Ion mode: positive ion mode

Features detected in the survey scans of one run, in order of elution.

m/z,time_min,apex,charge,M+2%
632.558,15.37,4.1e1,-,-
101.015,15.37,3.5e1,-,-
551.508,15.37,2.8e1,-,-
672.597,15.37,2.7e1,-,-
607.558,15.37,2.5e1,-,-
555.533,15.37,2.1e1,-,-
450.372,15.37,1.5e1,-,-
528.495,15.37,1.4e1,-,-
540.508,15.38,4.8e1,-,-
586.482,15.38,3.2e1,-,-
631.540,15.38,1.9e1,-,-
666.621,15.39,3.1e1,-,-
532.455,15.39,2.9e1,-,-
521.449,15.39,2.4e1,-,-
547.462,15.39,2.1e1,-,-
111.974,15.39,1.7e1,-,-
113.520,15.39,1.6e1,-,-
636.600,15.40,4.0e1,-,-
537.480,15.40,2.9e1,-,-
674.599,15.40,2.8e1,-,-
284.894,15.40,2.6e1,-,-
525.489,15.40,2.3e1,-,-
313.891,15.40,2.0e1,-,-
927.184,15.40,1.7e1,-,-
602.519,15.41,4.5e1,-,-
223.987,15.41,4.4e1,-,-
676.623,15.41,3.2e1,-,-
652.633,15.41,2.7e1,-,-
511.470,15.41,2.5e1,-,-
594.551,15.42,4.9e1,-,-
608.574,15.42,4.5e1,-,-
572.490,15.42,2.3e1,-,-
500.485,15.42,1.5e1,-,-
624.597,15.42,4.4e1,-,-
182.965,15.43,7.3e1,-,-
552.518,15.43,6.9e1,-,-
520.457,15.43,3.0e1,-,-
544.456,15.43,2.1e1,-,-
480.417,15.43,1.9e1,-,-
775.388,15.44,4.6e1,-,-
632.565,15.44,4.1e1,-,-
662.602,15.44,3.4e1,-,-
520.446,15.44,3.1e1,-,-
506.438,15.44,3.0e1,-,-
656.563,15.44,2.1e1,-,-
680.647,15.44,1.9e1,-,-
538.501,15.45,6.5e1,-,-
565.512,15.45,3.5e1,-,-
733.395,15.45,3.4e1,-,-
614.512,15.45,3.0e1,-,-
505.217,15.45,3.0e1,-,-
581.549,15.45,2.1e1,-,-
589.518,15.45,1.9e1,-,-
478.398,15.45,1.8e1,-,-
510.467,15.46,5.1e1,-,-
525.478,15.46,3.0e1,-,-
383.258,15.47,6.3e1,-,-
622.585,15.47,4.9e1,-,-
634.578,15.47,4.4e1,-,-
574.494,15.47,3.9e1,-,-
646.575,15.47,3.8e1,-,-
600.513,15.47,3.8e1,-,-
650.596,15.47,3.4e1,-,-
142.995,15.47,3.2e1,-,-
563.501,15.47,2.7e1,-,-
100.961,15.47,2.3e1,-,-
522.469,15.48,6.4e1,-,-
145.955,15.48,4.7e1,-,-
644.569,15.48,3.7e1,-,-
652.620,15.48,3.7e1,-,-
546.459,15.48,3.4e1,-,-
927.176,15.48,2.4e1,-,-
531.229,15.48,1.5e1,-,-
729.369,15.48,6.5e1,-,-
592.540,15.48,5.4e1,-,-
498.473,15.48,3.4e1,-,-
471.223,15.48,3.0e1,-,-
146.986,15.48,2.5e1,-,-
649.591,15.48,2.2e1,-,-
533.445,15.48,1.8e1,-,-
700.623,15.48,1.8e1,-,-
513.495,15.48,1.7e1,-,-
677.625,15.48,1.6e1,-,-
494.792,15.48,1.6e1,-,-
167.987,15.48,1.5e1,-,-
687.602,15.48,1.5e1,-,-
580.541,15.49,7.2e1,-,-
534.463,15.49,5.0e1,-,-
496.455,15.49,4.6e1,1,-
605.531,15.49,2.4e1,-,-
566.527,15.50,6.9e1,1,-
536.477,15.50,5.9e1,-,-
658.574,15.50,3.6e1,-,-
115.972,15.50,3.3e1,-,-
535.462,15.50,3.2e1,-,-
513.259,15.50,2.3e1,-,-
313.893,15.50,2.2e1,-,-
504.425,15.50,1.8e1,-,-
606.556,15.51,5.6e1,-,-
442.301,15.51,5.5e1,-,-
186.977,15.51,5.2e1,-,-
591.527,15.51,3.5e1,-,-
284.899,15.51,2.8e1,-,-
715.146,15.51,2.5e1,-,-
702.629,15.51,2.3e1,-,-
573.462,15.51,2.0e1,-,-
518.431,15.51,1.9e1,-,-
103.966,15.51,1.4e1,-,-
512.491,15.52,3.8e1,-,-
555.527,15.52,2.9e1,-,-
672.597,15.52,2.8e1,-,-
601.510,15.52,1.8e1,-,-
606.549,15.53,5.4e1,-,-
553.515,15.53,3.8e1,-,-
664.636,15.53,3.2e1,1,-
539.499,15.53,3.2e1,-,-
523.475,15.53,2.5e1,-,-
642.551,15.53,2.2e1,-,-
524.480,15.53,5.8e1,-,-
590.520,15.53,5.7e1,-,-
609.555,15.53,2.5e1,-,-
692.659,15.53,2.3e1,-,-
686.623,15.53,2.3e1,-,-
117.967,15.53,1.7e1,-,-
562.495,15.54,7.2e1,-,-
508.456,15.54,4.4e1,-,-
581.544,15.54,3.3e1,-,-
505.213,15.54,2.7e1,-,-
675.624,15.54,1.7e1,-,-
703.624,15.54,1.5e1,-,-
550.496,15.55,7.9e1,-,-
182.963,15.55,6.0e1,-,-
636.596,15.55,4.6e1,-,-
565.513,15.55,3.5e1,-,-
520.449,15.55,3.4e1,-,-
680.636,15.55,3.1e1,-,-
544.447,15.55,2.6e1,-,-
575.489,15.55,2.6e1,-,-
646.577,15.56,4.4e1,-,-
616.540,15.56,4.1e1,-,-
623.592,15.56,3.9e1,-,-
569.531,15.56,2.0e1,-,-
513.483,15.56,1.8e1,-,-
604.532,15.57,5.9e1,-,-
644.557,15.57,3.4e1,-,-
639.623,15.57,2.3e1,-,-
521.446,15.57,2.2e1,-,-
552.513,15.58,7.4e1,-,-
538.496,15.58,7.4e1,-,-
608.565,15.58,5.2e1,-,-
586.493,15.58,3.7e1,-,-
659.563,15.58,1.8e1,-,-
705.400,15.58,1.8e1,-,-
143.961,15.58,8.9e1,-,-
566.521,15.58,7.6e1,-,-
594.233,15.58,6.1e1,-,-
596.570,15.58,4.9e1,-,-
588.512,15.58,4.8e1,-,-
526.503,15.58,3.8e1,-,-
541.510,15.58,2.7e1,-,-
427.283,15.58,2.7e1,-,-
515.344,15.58,1.7e1,-,-
616.375,15.59,5.3e1,-,-
496.452,15.59,4.1e1,-,-
649.354,15.59,3.4e1,-,-
554.533,15.60,6.6e1,-,-
616.359,15.60,4.7e1,-,-
546.469,15.60,4.2e1,-,-
607.552,15.60,3.2e1,-,-
142.992,15.60,3.2e1,-,-
637.599,15.60,3.1e1,-,-
145.958,15.61,4.3e1,-,-
644.571,15.61,3.8e1,-,-
593.539,15.61,3.6e1,-,-
406.307,15.61,3.5e1,-,-
678.645,15.61,2.9e1,-,-
665.345,15.61,1.8e1,-,-
147.953,15.61,1.5e1,-,-
648.595,15.62,5.8e1,-,-
582.551,15.62,5.1e1,-,-
638.607,15.62,4.5e1,-,-
165.993,15.62,2.6e1,-,-
518.424,15.62,2.0e1,-,-
527.480,15.62,2.0e1,-,-
687.618,15.62,1.6e1,-,-
657.562,15.62,1.4e1,-,-
620.571,15.63,6.9e1,-,-
646.591,15.63,5.0e1,-,-
660.592,15.63,4.4e1,-,-
658.584,15.63,3.7e1,-,-
560.473,15.63,3.5e1,-,-
650.370,15.63,1.7e1,-,-
631.367,15.63,1.7e1,-,-
540.520,15.64,6.0e1,-,-
662.608,15.64,4.4e1,-,-
606.560,15.64,6.1e1,-,-
591.517,15.64,4.1e1,-,-
413.259,15.64,3.5e1,-,-
652.620,15.64,3.5e1,-,-
525.493,15.64,3.1e1,-,-
